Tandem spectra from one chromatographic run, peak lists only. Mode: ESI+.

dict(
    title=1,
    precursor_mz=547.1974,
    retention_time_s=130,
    msms=[(160.993,5),(164.885,13),(168.927,8),(168.981,12),(185.091,10),(194.876,8),(195.878,6),(203.078,8),(210.880,7),(216.102,11),(221.962,11),(223.020,8),(228.137,12),(233.087,22),(233.241,5),(234.083,8),(266.034,10),(287.035,8),(295.117,9),(321.001,8),(326.978,6),(336.971,5),(337.103,100),(338.125,13),(359.016,13),(413.957,10),(416.999,8),(438.845,6),(439.870,8),(443.010,5),(449.042,7),(469.005,5),(469.079,8),(474.970,6),(487.182,9),(523.986,10)]
)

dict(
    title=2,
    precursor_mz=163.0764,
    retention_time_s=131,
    msms=[(77.039,6),(84.959,100),(100.930,6),(102.968,3),(105.034,59),(106.035,10),(119.019,8),(120.982,10),(128.083,7),(145.011,7),(146.956,6),(157.036,6),(163.078,56)]
)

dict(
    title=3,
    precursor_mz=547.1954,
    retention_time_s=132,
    msms=[(84.043,11),(130.889,7),(141.958,9),(149.063,10),(166.870,6),(175.027,9),(197.015,10),(216.134,7),(233.074,8),(262.953,7),(264.935,7),(276.929,3),(295.187,7),(296.994,7),(304.896,10),(313.020,6),(330.170,7),(337.104,100),(337.163,8),(338.118,28),(340.121,6),(368.884,9),(387.008,8),(388.011,8),(404.985,7),(452.883,7),(455.083,4),(455.206,7),(466.179,17),(526.984,6)]
)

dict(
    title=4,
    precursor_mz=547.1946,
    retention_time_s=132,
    msms=[(134.061,8),(136.928,15),(154.088,9),(170.954,6),(173.058,11),(200.003,8),(200.139,8),(202.908,10),(207.059,11),(216.997,7),(233.085,9),(257.143,12),(261.898,11),(265.109,11),(268.060,17),(276.993,16),(306.797,13),(337.052,14),(337.107,100),(338.119,39),(339.115,12),(340.812,13),(340.862,5),(376.170,13),(412.483,8),(464.126,13),(497.034,9)]
)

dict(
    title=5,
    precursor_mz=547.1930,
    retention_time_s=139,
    msms=[(125.072,11),(149.060,6),(209.122,7),(215.020,5),(233.086,11),(234.051,6),(235.084,5),(237.843,8),(247.932,6),(254.935,8),(256.937,7),(262.921,10),(290.147,5),(292.991,10),(328.917,5),(337.109,100),(338.110,9),(396.392,7),(398.123,4),(429.110,8),(429.217,7),(430.236,11)]
)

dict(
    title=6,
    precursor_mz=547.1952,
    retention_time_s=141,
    msms=[(121.991,7),(128.986,5),(130.097,4),(138.094,10),(160.992,10),(168.945,10),(184.163,11),(191.934,6),(196.912,8),(212.973,6),(233.079,15),(234.086,5),(248.959,5),(286.881,8),(287.146,9),(320.222,9),(321.878,9),(337.102,100),(338.103,21),(343.776,5),(356.189,8),(356.971,9),(364.833,10),(382.950,11),(383.022,4),(385.043,3),(393.107,5),(417.877,8),(418.780,9),(458.894,5),(493.136,7),(501.082,6),(544.298,7)]
)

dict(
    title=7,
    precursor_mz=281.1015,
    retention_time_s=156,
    msms=[(86.097,5),(93.070,4),(101.057,5),(105.061,4),(112.091,5),(113.131,3),(116.055,3),(119.035,26),(120.081,4),(121.079,3),(121.990,3),(122.059,4),(124.083,4),(128.049,3),(130.058,3),(136.062,100),(137.026,4),(137.063,9),(141.091,4),(150.130,3),(156.006,4),(161.110,4),(162.043,60),(163.045,8),(165.047,5),(166.077,5),(173.070,5),(182.096,4),(185.009,5),(197.167,4),(213.048,5),(223.067,5),(233.128,4),(259.128,5),(266.143,7),(275.108,6)]
)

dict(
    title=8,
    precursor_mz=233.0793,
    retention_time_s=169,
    msms=[(84.939,10),(86.097,11),(95.011,9),(98.977,8),(106.038,6),(107.066,9),(111.082,11),(128.994,12),(132.086,14),(133.109,8),(141.824,10),(149.010,15),(152.144,7),(162.917,14),(163.104,11),(166.976,13),(167.109,16),(169.085,11),(169.133,13),(171.082,9),(174.071,9),(187.040,6),(187.941,5),(189.021,8),(191.064,10),(197.011,11),(198.051,10),(198.107,15),(210.164,13),(211.035,9),(214.137,12),(215.029,12),(215.109,12),(233.079,100)]
)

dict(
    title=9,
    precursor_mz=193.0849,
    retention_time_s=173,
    msms=[(91.061,10),(95.029,11),(100.992,19),(119.088,8),(121.103,6),(130.028,14),(147.118,8),(149.020,12),(152.052,11),(166.076,12),(168.942,16),(174.957,11),(175.030,10),(177.011,9),(189.992,11),(193.085,100)]
)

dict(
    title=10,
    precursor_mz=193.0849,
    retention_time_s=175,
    msms=[(80.947,8),(81.017,7),(84.959,6),(89.041,6),(93.074,9),(95.083,5),(107.049,8),(107.960,7),(108.964,6),(108.987,7),(113.056,6),(116.042,5),(117.978,7),(119.088,7),(129.028,6),(133.106,8),(134.045,6),(135.045,13),(138.053,12),(139.021,7),(143.006,9),(144.075,7),(145.033,8),(146.028,10),(148.049,11),(148.081,8),(150.071,18),(159.019,11),(163.042,7),(166.075,12),(169.064,17),(170.064,7),(177.028,6),(177.055,58),(188.084,7),(193.086,100)]
)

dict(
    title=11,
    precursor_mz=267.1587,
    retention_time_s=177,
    msms=[(85.027,2),(95.084,5),(107.051,2),(111.114,2),(115.982,1),(121.103,2),(128.084,2),(129.070,2),(133.067,2),(135.119,3),(140.072,3),(141.014,2),(141.071,2),(143.041,2),(147.082,3),(148.113,2),(149.012,4),(150.058,2),(152.073,2),(167.025,2),(169.047,4),(170.115,2),(173.068,2),(177.011,2),(183.110,2),(184.078,2),(195.021,2),(206.025,2),(213.175,2),(225.157,2),(246.936,2),(247.035,3),(249.146,2),(255.927,2),(265.197,2),(267.157,100)]
)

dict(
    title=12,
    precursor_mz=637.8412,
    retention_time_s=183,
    msms=[(85.027,22),(86.095,17),(126.062,16),(161.998,17),(163.037,18),(169.064,33),(171.075,18),(182.051,16),(185.105,19),(186.082,19),(199.106,17),(209.091,28),(214.136,22),(226.119,26),(227.111,16),(229.155,100),(269.134,18),(287.215,18),(288.191,20),(297.141,16),(299.130,19),(337.103,30),(338.067,20),(345.086,18),(370.132,18),(389.051,22),(391.128,18),(404.053,16),(404.737,22),(414.294,23),(459.051,19),(464.211,56),(465.233,26),(545.317,35),(566.296,23),(592.247,17)]
)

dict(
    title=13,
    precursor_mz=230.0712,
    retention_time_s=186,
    msms=[(77.039,6),(78.041,2),(95.037,1),(100.990,4),(105.034,100),(106.038,21),(117.000,2),(119.002,2),(145.018,8),(149.060,30),(149.151,1),(150.065,39),(151.070,1),(160.874,1),(160.993,19),(161.994,3),(163.030,9),(164.983,1),(165.992,4),(179.003,35),(180.007,3),(181.040,9),(184.003,2),(197.014,32),(198.018,3),(202.020,2),(207.056,10),(215.024,31),(216.027,4),(225.067,9),(226.075,1),(230.070,28)]
)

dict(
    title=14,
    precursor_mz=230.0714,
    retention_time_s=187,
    msms=[(84.045,3),(100.989,4),(105.034,100),(106.038,25),(107.016,2),(117.008,2),(118.982,3),(119.000,3),(122.988,2),(137.094,2),(145.018,7),(147.982,4),(149.059,49),(150.064,43),(151.063,4),(160.992,22),(161.995,3),(163.030,15),(164.986,3),(166.001,2),(169.806,2),(176.071,2),(179.004,23),(181.040,5),(184.005,4),(186.056,2),(197.015,26),(197.993,2),(198.016,5),(201.052,2),(207.056,15),(212.099,4),(215.024,13),(215.132,2),(225.066,13),(230.072,23)]
)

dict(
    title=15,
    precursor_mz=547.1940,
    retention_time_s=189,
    msms=[(115.958,5),(131.045,3),(141.961,3),(144.076,3),(147.028,2),(153.071,2),(160.992,4),(165.942,2),(178.999,3),(215.023,2),(229.921,3),(233.080,13),(234.084,2),(234.185,2),(252.098,3),(253.121,3),(255.194,2),(266.929,3),(267.028,3),(273.970,2),(301.161,4),(329.126,3),(333.171,3),(336.045,3),(337.107,100),(338.112,10),(339.112,8),(362.006,2),(370.196,3),(413.298,2),(474.167,3),(480.458,2),(498.351,2),(505.034,2),(507.495,2),(529.323,3)]
)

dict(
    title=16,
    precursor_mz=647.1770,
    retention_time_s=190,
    msms=[(122.059,1),(122.075,1),(129.104,1),(149.059,2),(151.110,2),(165.083,1),(168.068,1),(174.877,2),(179.001,2),(183.150,1),(186.078,1),(212.146,1),(267.147,3),(276.183,1),(285.215,1),(310.220,1),(332.156,2),(333.065,100),(334.067,51),(335.061,20),(335.141,2),(336.062,2),(337.106,68),(338.111,15),(339.104,2),(367.034,2),(375.986,1),(406.148,1),(446.235,1),(456.265,1),(486.558,1),(491.063,1),(524.583,2),(546.280,1),(567.185,1),(609.249,1)]
)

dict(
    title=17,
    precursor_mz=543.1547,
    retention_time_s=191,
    msms=[(139.071,2),(155.102,2),(156.076,4),(178.829,3),(180.091,3),(185.112,2),(208.994,2),(212.781,2),(217.122,2),(219.110,2),(233.079,29),(234.084,2),(236.963,2),(247.027,3),(248.989,2),(254.964,2),(309.139,3),(311.090,3),(313.102,2),(314.143,2),(320.076,3),(333.064,100),(334.066,12),(335.061,7),(337.103,9),(341.087,3),(351.173,3),(398.490,3),(433.157,2),(442.483,5),(454.075,2),(489.485,3),(498.492,11),(507.497,6),(509.492,3),(526.510,3)]
)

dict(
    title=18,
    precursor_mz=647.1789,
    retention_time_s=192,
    msms=[(125.091,4),(149.062,4),(158.946,4),(160.086,4),(165.091,7),(172.113,4),(175.092,4),(194.063,6),(200.945,7),(252.185,5),(284.143,5),(289.016,5),(302.100,5),(303.155,4),(322.157,5),(333.063,58),(334.072,5),(337.107,100),(338.113,11),(351.119,5),(357.093,7),(358.157,5),(365.141,4),(377.143,6),(381.102,5),(403.131,5),(427.068,5),(447.192,4),(459.129,5),(480.067,4),(499.134,5),(503.982,6),(568.054,5),(606.395,5),(644.292,7),(644.827,6)]
)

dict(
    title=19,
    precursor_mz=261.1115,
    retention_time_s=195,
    msms=[(83.046,11),(95.087,14),(105.072,12),(109.108,19),(111.041,14),(114.948,12),(118.944,4),(130.991,16),(132.940,8),(135.117,14),(153.075,11),(159.967,15),(160.997,23),(163.028,14),(171.067,15),(175.158,10),(178.948,10),(188.025,7),(189.010,8),(196.958,13),(197.014,20),(200.101,18),(203.026,14),(207.177,10),(213.126,10),(216.126,11),(220.967,8),(228.997,9),(247.080,13),(261.109,100)]
)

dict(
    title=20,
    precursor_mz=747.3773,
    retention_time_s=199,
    msms=[(107.089,12),(109.067,13),(136.075,10),(145.107,11),(147.116,21),(158.902,12),(173.133,11),(175.030,11),(185.138,10),(187.116,13),(197.135,19),(202.875,13),(202.941,10),(214.116,13),(227.183,18),(239.181,15),(261.147,11),(263.185,11),(285.064,10),(299.138,10),(310.010,10),(351.397,10),(353.255,17),(355.263,100),(356.268,37),(373.271,48),(374.287,20),(388.950,10),(391.291,14),(411.181,10),(458.098,14),(485.653,11),(612.725,12),(652.582,11),(664.380,11),(677.082,10)]
)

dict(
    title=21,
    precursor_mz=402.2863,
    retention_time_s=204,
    msms=[(85.062,8),(93.069,8),(117.038,7),(144.108,10),(149.063,14),(149.093,9),(174.875,7),(177.092,8),(180.024,7),(191.075,7),(217.067,6),(225.134,9),(229.077,8),(233.035,8),(234.081,8),(238.980,10),(241.185,10),(242.170,7),(243.122,8),(259.183,11),(265.276,8),(287.139,8),(289.082,7),(291.970,8),(299.111,11),(302.153,9),(309.027,8),(315.161,7),(325.104,12),(329.134,8),(331.206,7),(351.189,7),(354.176,8),(360.168,7),(400.307,13),(402.285,100)]
)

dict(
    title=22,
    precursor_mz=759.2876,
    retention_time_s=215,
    msms=[(169.086,6),(196.101,6),(208.111,7),(209.111,8),(210.121,8),(212.095,6),(228.124,7),(237.107,9),(238.108,6),(239.114,5),(251.982,5),(252.104,5),(253.134,7),(261.114,5),(269.134,11),(279.108,5),(285.140,6),(296.109,5),(297.124,100),(298.130,29),(299.142,11),(317.154,7),(330.162,13),(339.137,11),(433.180,5),(435.168,8),(436.184,6),(450.197,8),(475.159,9),(523.250,5),(565.249,7),(583.256,95),(584.261,38),(585.277,10),(625.271,7),(759.288,70)]
)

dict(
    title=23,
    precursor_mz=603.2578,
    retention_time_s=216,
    msms=[(111.092,5),(123.083,6),(136.923,6),(160.993,9),(165.090,5),(178.081,9),(178.096,7),(179.143,7),(184.944,5),(197.015,12),(201.083,8),(205.116,8),(212.133,8),(216.951,5),(224.046,6),(261.115,32),(299.141,10),(301.125,7),(349.093,6),(363.180,8),(365.137,100),(366.140,19),(367.115,7),(371.089,6),(391.289,6),(405.141,6),(405.173,7),(435.173,6),(469.708,7),(482.090,7),(492.677,8),(499.092,8),(507.296,5),(528.179,8),(575.256,6),(589.339,6)]
)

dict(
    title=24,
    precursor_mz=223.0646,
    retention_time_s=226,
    msms=[(86.976,24),(97.066,24),(97.098,28),(105.033,71),(106.032,32),(109.043,36),(113.944,18),(115.005,21),(115.977,40),(119.053,34),(126.052,37),(126.974,23),(158.978,16),(176.986,35),(182.971,24),(186.033,32),(191.002,67),(197.015,35),(199.776,18),(207.034,41),(207.173,30),(209.014,96),(210.024,29),(219.046,16),(219.107,60),(223.066,100)]
)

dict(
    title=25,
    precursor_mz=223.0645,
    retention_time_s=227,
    msms=[(84.960,12),(87.008,13),(93.069,13),(95.084,14),(95.972,12),(100.990,29),(101.058,14),(105.033,21),(113.964,15),(124.039,17),(132.981,13),(133.012,19),(134.942,14),(134.999,13),(149.020,12),(161.013,15),(163.034,13),(165.000,23),(167.096,14),(175.967,13),(180.003,12),(180.978,13),(184.929,22),(191.001,38),(192.000,15),(192.039,13),(195.049,18),(197.013,18),(199.003,24),(204.055,15),(206.974,14),(207.032,53),(208.036,34),(209.013,100),(210.997,12),(214.986,13)]
)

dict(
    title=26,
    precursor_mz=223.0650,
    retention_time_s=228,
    msms=[(98.986,11),(99.044,10),(105.033,25),(109.041,16),(111.984,12),(135.120,11),(141.960,12),(149.021,18),(156.998,12),(163.019,12),(165.065,12),(165.138,11),(176.144,16),(176.986,9),(182.041,10),(182.103,11),(185.018,10),(191.000,82),(193.989,12),(194.996,9),(195.095,12),(195.149,11),(195.998,10),(196.972,15),(197.010,34),(197.974,11),(206.070,11),(207.036,100),(208.038,29),(209.013,79),(210.015,15),(211.079,12),(214.984,21),(215.015,11),(217.069,12),(223.067,98)]
)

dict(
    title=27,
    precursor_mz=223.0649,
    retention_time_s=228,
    msms=[(92.058,24),(105.020,17),(105.035,28),(109.071,23),(121.094,16),(124.089,15),(135.035,13),(135.088,17),(137.007,15),(140.978,13),(149.012,14),(154.942,14),(155.073,11),(156.999,16),(157.947,16),(178.998,12),(179.046,18),(184.992,13),(191.003,55),(191.035,16),(192.087,15),(197.015,16),(197.055,13),(199.094,12),(200.973,16),(201.986,10),(207.034,97),(207.064,14),(209.012,10),(210.073,17),(211.013,15),(215.015,10),(215.061,16),(219.020,11),(219.057,11),(223.065,100)]
)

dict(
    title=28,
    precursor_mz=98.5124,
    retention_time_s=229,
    msms=[(87.005,27),(96.010,100)]
)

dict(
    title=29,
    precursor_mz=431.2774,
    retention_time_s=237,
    msms=[(83.084,8),(93.071,12),(95.083,9),(120.999,7),(137.097,10),(147.114,11),(149.063,11),(160.119,10),(160.985,10),(163.077,10),(171.115,9),(174.032,9),(184.132,9),(189.117,9),(199.061,10),(207.145,11),(215.089,8),(223.007,9),(223.937,12),(224.121,11),(231.126,9),(237.108,9),(239.118,9),(242.212,12),(246.987,8),(254.248,8),(261.103,13),(275.151,11),(339.109,11),(363.299,8),(384.256,8),(397.226,10),(411.224,10),(413.256,16),(417.235,10),(431.275,100)]
)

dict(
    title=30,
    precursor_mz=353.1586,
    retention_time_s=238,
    msms=[(81.070,5),(87.059,4),(99.863,4),(107.091,5),(118.984,4),(135.003,5),(145.111,6),(147.118,7),(148.009,4),(162.989,4),(163.116,5),(211.069,4),(211.158,4),(225.113,4),(226.103,5),(228.992,4),(237.122,5),(240.178,4),(241.132,4),(246.150,4),(249.190,6),(261.137,5),(270.897,4),(271.171,5),(282.078,4),(283.038,4),(292.935,4),(293.052,5),(295.082,5),(295.123,5),(305.152,4),(331.058,4),(341.651,4),(343.683,5),(351.222,8),(353.159,100)]
)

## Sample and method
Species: Homo sapiens
Instrument: maXis
This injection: extract: 90% EtOH; clinical group: vaginal birth; treatment: antibiotic use within <1 week; material: stool
Data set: CMI - UVA Fecal Metabolomics Longitudinal Dataset
